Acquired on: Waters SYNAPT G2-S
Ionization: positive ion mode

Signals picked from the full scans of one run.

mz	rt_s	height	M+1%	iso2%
488.504	1154	4.0e2	-	-
399.975	1154	2.4e2	-	-
266.997	1155	3.8e2	-	-
230.137	1156	2.4e2	-	-
344.980	1156	2.3e2	-	-
394.438	1156	2.3e2	-	-
209.171	1157	2.6e2	-	-
324.982	1157	2.6e2	-	-
373.181	1157	2.4e2	-	-
300.022	1157	2.3e2	-	-
134.962	1157	2.0e2	-	-
306.301	1158	3.1e2	-	-
725.224	1159	2.6e2	-	-
571.586	1159	1.9e2	-	-
504.102	1160	2.4e2	-	-
440.170	1160	2.4e2	-	-
266.034	1160	2.2e2	-	-
339.963	1160	2.0e2	-	-
708.121	1161	4.9e2	-	-
416.927	1161	2.3e2	-	-
784.135	1161	2.0e2	-	-
316.963	1161	1.9e2	-	-
101.949	1163	4.9e2	-	-
360.956	1163	4.3e2	-	-
301.016	1163	3.8e2	-	-
332.952	1163	2.9e2	-	-
512.924	1163	2.8e2	-	-
285.037	1163	2.3e2	-	-
198.974	1164	4.8e2	-	-
460.475	1164	4.4e2	-	-
496.950	1164	4.4e2	-	-
227.004	1164	3.8e2	-	-
255.978	1164	3.2e2	-	-
316.993	1164	2.4e2	-	-
528.507	1165	6.1e2	-	-
133.062	1165	4.5e2	-	-
226.008	1165	3.8e2	-	-
357.064	1165	3.7e2	-	-
258.964	1165	3.6e2	-	-
258.995	1165	3.3e2	-	-
274.972	1165	2.9e2	-	-
480.972	1165	2.3e2	-	-
165.112	1165	2.2e2	-	-
365.153	1165	2.2e2	-	-
213.111	1165	1.9e2	-	-
420.965	1166	6.6e2	-	-
376.353	1166	3.4e2	-	-
217.101	1166	3.1e2	-	-
637.459	1166	2.0e2	-	-
260.955	1167	6.6e2	-	-
436.937	1167	6.1e2	-	-
259.936	1167	3.8e2	-	-
160.985	1167	2.4e2	-	-
329.033	1167	2.3e2	-	-
382.996	1167	2.2e2	-	-
637.299	1167	2.2e2	-	-
530.523	1168	5.5e2	-	-
785.229	1168	4.9e2	-	-
688.182	1168	4.7e2	-	-
522.593	1168	4.7e2	-	-
180.976	1168	4.3e2	-	-
307.047	1168	3.6e2	-	-
763.210	1168	3.6e2	-	-
787.222	1168	3.1e2	-	-
323.988	1168	2.9e2	-	-
100.979	1168	2.4e2	-	-
170.127	1169	3.9e2	-	-
172.942	1169	3.7e2	-	-
116.985	1169	3.7e2	-	-
354.937	1169	3.1e2	-	-
240.001	1169	2.6e2	-	-
100.970	1169	2.6e2	-	-
242.282	1169	2.4e2	-	-
556.956	1169	2.2e2	-	-
245.014	1169	2.2e2	-	-
706.134	1170	4.9e2	-	-
101.007	1170	4.9e2	-	-
312.358	1170	3.5e2	-	-
216.939	1170	3.2e2	-	-
300.021	1170	2.8e2	-	-
726.221	1170	2.6e2	-	-
663.445	1170	2.5e2	-	-
665.572	1170	2.3e2	-	-
244.977	1170	2.2e2	-	-
160.900	1170	2.1e2	-	-
333.038	1170	2.1e2	-	-
165.050	1170	2.0e2	-	-
143.037	1171	4.4e2	-	-
837.233	1171	3.2e2	-	-
217.104	1171	3.1e2	-	-
474.461	1171	3.1e2	-	-
472.450	1171	2.7e2	-	-
837.224	1172	3.4e2	-	-
803.231	1172	3.1e2	-	-
190.907	1172	2.1e2	-	-
402.404	1173	6.5e2	-	-
460.471	1173	5.3e2	-	-
335.339	1173	4.7e2	-	-
725.225	1173	3.9e2	-	-
552.628	1173	3.1e2	-	-
345.002	1173	2.6e2	-	-
365.155	1173	2.2e2	-	-
681.485	1173	1.9e2	-	-
142.976	1174	4.9e2	-	-
689.194	1174	3.1e2	-	-
296.954	1174	2.4e2	-	-
801.250	1175	4.4e2	-	-
307.011	1175	2.8e2	-	-
307.053	1175	2.6e2	-	-
502.491	1175	2.6e2	-	-
258.956	1175	2.6e2	-	-
332.961	1175	2.3e2	-	-
439.163	1176	6.1e2	-	-
360.956	1176	5.5e2	-	-
232.920	1176	5.4e2	-	-
614.174	1176	4.1e2	-	-
158.995	1176	3.4e2	-	-
376.929	1176	3.2e2	-	-
399.970	1176	2.8e2	-	-
375.209	1176	2.5e2	-	-
314.918	1176	2.5e2	-	-
324.986	1176	2.3e2	-	-
392.901	1176	2.3e2	-	-
342.015	1176	2.2e2	-	-
403.408	1176	2.1e2	-	-
278.951	1177	5.5e2	-	-
145.026	1177	3.4e2	-	-
284.045	1177	2.3e2	-	-
430.436	1179	2.5e2	-	-
519.132	1179	2.4e2	-	-
176.951	1179	2.2e2	-	-
360.331	1179	2.1e2	-	-
332.927	1179	2.0e2	-	-
802.246	1180	3.4e2	-	-
689.187	1180	3.1e2	-	-
372.939	1180	2.1e2	-	-
474.465	1181	2.7e2	-	-
357.009	1181	2.6e2	-	-
360.951	1181	1.9e2	-	-
312.361	1182	3.5e2	-	-
165.112	1183	2.2e2	-	-
216.943	1183	2.1e2	-	-
392.240	1183	2.0e2	-	-
556.956	1183	1.9e2	-	-
709.119	1184	2.6e2	-	-
409.179	1184	2.4e2	-	-
266.996	1185	3.5e2	-	-
161.981	1185	2.9e2	-	-
763.214	1186	3.5e2	-	-
417.031	1186	2.1e2	-	-
240.231	1187	3.6e2	-	-
837.236	1187	2.7e2	-	-
420.959	1188	3.2e2	-	-
366.402	1188	1.9e2	-	-
277.102	1189	3.0e2	-	-
324.982	1189	2.8e2	-	-
836.237	1190	5.2e2	-	-
530.529	1190	2.7e2	-	-
400.976	1190	2.0e2	-	-
260.957	1191	4.7e2	-	-
258.960	1191	3.2e2	-	-
570.588	1192	6.3e2	-	-
786.224	1192	3.8e2	-	-
144.100	1192	2.3e2	-	-
631.104	1195	4.8e2	-	-
323.986	1195	2.1e2	-	-
422.473	1195	2.1e2	-	-
332.951	1195	2.0e2	-	-
320.959	1195	2.0e2	-	-
285.041	1195	1.9e2	-	-
342.015	1195	1.9e2	-	-
232.918	1196	5.7e2	-	-
762.220	1196	4.9e2	-	-
101.009	1196	3.7e2	-	-
802.225	1196	3.5e2	-	-
348.322	1196	3.2e2	-	-
200.987	1196	2.8e2	-	-
480.974	1196	2.5e2	-	-
708.130	1197	4.9e2	-	-
212.235	1197	3.6e2	-	-
787.221	1197	3.5e2	-	-
301.017	1197	3.3e2	-	-
157.973	1197	2.3e2	-	-
637.296	1197	1.9e2	-	-
204.982	1198	4.1e2	-	-
408.357	1198	3.5e2	-	-
326.962	1198	3.2e2	-	-
689.197	1198	2.3e2	-	-
234.915	1198	2.1e2	-	-
424.197	1198	2.1e2	-	-
296.953	1198	2.0e2	-	-
782.145	1199	5.9e2	-	-
528.508	1199	5.0e2	-	-
368.419	1199	4.2e2	-	-
418.239	1199	3.4e2	-	-
440.172	1199	2.4e2	-	-
339.968	1199	2.4e2	-	-
125.106	1199	2.0e2	-	-
357.064	1200	3.4e2	-	-
452.916	1200	3.3e2	-	-
